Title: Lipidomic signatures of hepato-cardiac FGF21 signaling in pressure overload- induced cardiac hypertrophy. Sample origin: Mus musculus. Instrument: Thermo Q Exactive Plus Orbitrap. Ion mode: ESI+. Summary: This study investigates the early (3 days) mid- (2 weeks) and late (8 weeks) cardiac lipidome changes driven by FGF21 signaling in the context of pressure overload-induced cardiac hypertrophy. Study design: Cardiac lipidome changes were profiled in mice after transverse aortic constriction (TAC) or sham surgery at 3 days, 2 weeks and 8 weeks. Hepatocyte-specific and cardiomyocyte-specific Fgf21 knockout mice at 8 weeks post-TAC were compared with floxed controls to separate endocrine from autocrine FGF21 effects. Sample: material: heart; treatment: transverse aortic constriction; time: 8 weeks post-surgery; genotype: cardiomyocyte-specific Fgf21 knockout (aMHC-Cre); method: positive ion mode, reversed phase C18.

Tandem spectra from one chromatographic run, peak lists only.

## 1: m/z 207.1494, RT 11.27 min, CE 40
strong (>30%): 150.092 207.148
medium (5-30%): 70.066 84.082 107.074 108.081 122.060 122.097 138.128 148.112 150.129 164.106 165.102 190.122

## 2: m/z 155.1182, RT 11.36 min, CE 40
strong (>30%): 58.066 85.077 98.061 98.097 137.107 155.117
medium (5-30%): 56.050 57.058 70.066 83.061 99.064 112.113 113.108 138.091

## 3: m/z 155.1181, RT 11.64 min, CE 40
strong (>30%): 58.066 98.061 98.097 137.107 155.117
medium (5-30%): 56.050 70.066 83.061 84.081 85.077 99.064 112.113 113.108 138.091

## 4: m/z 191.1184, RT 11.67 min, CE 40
strong (>30%): 134.097
medium (5-30%): 148.112 174.128
weak (<5%): 159.104 191.118

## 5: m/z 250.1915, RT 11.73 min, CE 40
strong (>30%): 250.191
medium (5-30%): 97.077 108.081 124.113 135.091 136.112 154.123 206.153 233.164
weak (<5%): 70.066 72.082 86.097 134.097 193.132

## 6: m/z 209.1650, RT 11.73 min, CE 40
strong (>30%): 70.066 84.082 209.165
medium (5-30%): 58.066 96.081 98.097 108.081 110.097 122.097 124.112 140.107 151.123 152.107 152.127

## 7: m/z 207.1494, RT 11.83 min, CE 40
strong (>30%): 150.092 207.148
medium (5-30%): 70.066 84.082 107.074 108.081 122.060 122.097 138.128 148.112 150.129 164.107 165.102 190.122

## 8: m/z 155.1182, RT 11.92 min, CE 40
strong (>30%): 58.066 98.061 98.097 137.107 155.117
medium (5-30%): 56.050 70.066 83.061 85.077 99.064 112.113 113.108 126.092 138.091

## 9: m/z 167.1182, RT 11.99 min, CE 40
strong (>30%): 72.082 110.097 167.117
medium (5-30%): 56.050 58.066 70.066 82.066 84.082 98.097 108.081 110.061 124.076 124.112 150.091

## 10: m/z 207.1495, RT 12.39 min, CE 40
strong (>30%): 150.092 207.148
medium (5-30%): 70.066 84.082 107.074 108.081 122.060 122.097 138.128 148.112 150.129 164.106 165.102 190.122

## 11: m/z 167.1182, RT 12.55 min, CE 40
strong (>30%): 72.082 110.097 167.117
medium (5-30%): 58.066 70.066 82.066 84.082 98.097 108.082 110.061 124.076 124.112 125.071 150.091

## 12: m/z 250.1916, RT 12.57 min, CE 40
strong (>30%): 250.190
medium (5-30%): 97.077 108.081 136.112 154.123 233.164
weak (<5%): 70.066 72.082 86.097 124.112 134.097 135.091 179.116 206.153

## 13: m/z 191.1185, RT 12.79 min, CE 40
strong (>30%): 134.097
medium (5-30%): 148.112 174.128
weak (<5%): 159.104 191.118

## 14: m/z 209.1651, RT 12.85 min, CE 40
strong (>30%): 70.066 84.082 209.164
medium (5-30%): 58.066 96.081 98.097 108.081 110.097 122.097 124.112 138.091 140.107 151.123 152.107

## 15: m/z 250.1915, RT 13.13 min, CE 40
strong (>30%): 250.191
medium (5-30%): 97.077 108.081 124.113 136.112 154.123 206.154 233.164
weak (<5%): 70.066 122.097 134.097 135.091 177.139 179.116

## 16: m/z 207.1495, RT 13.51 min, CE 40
strong (>30%): 150.092 207.149
medium (5-30%): 70.066 84.082 107.074 108.081 122.060 122.097 138.128 148.112 150.129 164.107 165.102 190.123

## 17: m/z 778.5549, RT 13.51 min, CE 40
strong (>30%): 58.066 116.107
weak (<5%): 99.081

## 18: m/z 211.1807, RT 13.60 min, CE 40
strong (>30%): 58.066 70.066 125.097 168.138 211.180
medium (5-30%): 84.082 110.097 111.081 124.112 150.128 154.123 193.134 193.170 194.154

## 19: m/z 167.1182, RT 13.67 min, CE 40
strong (>30%): 72.082 167.117
medium (5-30%): 56.051 58.066 70.066 82.066 84.082 98.097 110.061 110.097 124.076 124.112 125.070 150.091

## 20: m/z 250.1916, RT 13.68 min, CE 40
strong (>30%): 250.191
medium (5-30%): 70.066 97.077 108.081 124.113 136.112 154.123 206.153 233.164
weak (<5%): 98.084 122.097 134.097 135.091 179.117

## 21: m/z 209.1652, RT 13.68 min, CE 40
strong (>30%): 70.066 84.082 209.165
medium (5-30%): 58.066 96.081 98.097 108.081 110.097 122.097 124.112 138.092 140.107 151.123 152.107

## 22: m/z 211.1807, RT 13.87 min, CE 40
strong (>30%): 58.066 70.066 125.096 168.138 211.180
medium (5-30%): 84.082 110.097 111.081 124.112 142.123 150.128 154.123 193.170 194.154

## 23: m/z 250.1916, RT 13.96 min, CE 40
strong (>30%): 250.191
medium (5-30%): 97.077 108.081 124.112 136.112 154.123 206.153
weak (<5%): 70.066 109.077 122.097 135.091 149.107 179.117 233.163

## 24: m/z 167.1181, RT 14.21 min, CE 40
strong (>30%): 72.082 110.097 167.117
medium (5-30%): 56.051 58.066 70.066 82.066 84.082 85.077 98.097 110.061 124.076 124.112 150.091

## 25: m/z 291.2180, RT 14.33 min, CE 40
strong (>30%): 291.218
medium (5-30%): 58.066 70.066 99.092 108.081 122.097 148.112 149.107 150.091 161.107 163.123 175.123 220.144 234.160

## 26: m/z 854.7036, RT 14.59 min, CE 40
strong (>30%): 60.082

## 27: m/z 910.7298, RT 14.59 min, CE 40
strong (>30%): 116.107
medium (5-30%): 99.081

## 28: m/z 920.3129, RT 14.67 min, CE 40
strong (>30%): 73.048 91.058 149.045 167.055 221.084 225.043 239.095 295.103 299.062 369.122
medium (5-30%): 227.022 266.999 281.051 283.030

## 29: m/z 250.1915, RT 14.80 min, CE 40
strong (>30%): 250.191
medium (5-30%): 97.077 108.081 124.112 136.112 154.123 206.154 233.164
weak (<5%): 70.066 107.073 122.097 134.097 135.091 179.117

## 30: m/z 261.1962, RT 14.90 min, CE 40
strong (>30%): 186.115 261.195
medium (5-30%): 134.097 149.106 160.076 162.091 185.107 201.139
weak (<5%): 84.083 148.113 161.107 178.134 203.118 204.152
